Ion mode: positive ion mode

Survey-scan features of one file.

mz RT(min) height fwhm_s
646.611 17.78 1.1e2 7
574.518 17.78 9.0e1 47
536.508 17.78 7.6e1 9
647.606 17.78 7.6e1 14
622.612 17.78 1.4e2 12
633.589 17.78 7.8e1 3
551.518 17.78 7.3e1 6
661.625 17.78 6.9e1 10
144.979 17.79 2.5e2 15
576.536 17.79 9.8e1 9
605.558 17.79 9.2e1 5
538.517 17.79 8.8e1 4
103.954 17.79 8.7e1 8
619.581 17.79 7.8e1 2
651.638 17.79 7.4e1 3
486.811 17.81 2.2e2 3
491.797 17.81 1.6e2 2
450.778 17.81 1.4e2 2
527.833 17.81 8.6e1 4
149.950 17.82 4.1e2 2
184.980 17.82 3.6e2 3
303.874 17.82 1.9e2 4
115.963 17.82 1.3e2 2
494.806 17.82 8.0e1 4
182.963 17.83 3.7e2 4
201.973 17.83 7.5e1 2
270.881 17.83 1.4e2 4
169.976 17.83 7.3e1 12
128.949 17.84 2.2e2 16
242.880 17.84 1.0e2 4
282.904 17.84 1.0e2 5
274.857 17.84 8.7e1 5
165.980 17.84 7.4e1 4
241.878 17.87 5.0e2 5
213.886 17.87 8.0e1 5
172.955 17.89 1.3e2 2
131.928 17.89 1.2e2 3
199.973 17.90 1.8e2 3
275.878 17.90 1.5e2 4
158.956 17.91 5.5e2 17
258.881 17.91 1.8e2 5
112.955 17.91 7.3e1 14
142.960 17.92 7.4e1 7
110.015 17.93 2.2e2 16
182.978 17.93 2.0e2 2
171.991 17.93 7.0e1 12
130.963 17.94 2.5e2 20
234.942 17.96 1.7e2 11
154.987 17.96 1.6e2 14
193.917 17.99 1.5e2 13
385.817 17.99 8.2e1 8
186.955 18.02 9.8e1 15
334.866 18.02 7.7e1 13
334.861 18.04 7.5e1 10
113.958 18.07 5.9e2 30
114.964 18.10 7.9e1 21
246.860 18.11 1.0e2 12
258.881 18.13 1.1e2 17
141.953 18.15 5.5e2 51
158.958 18.32 1.5e2 27
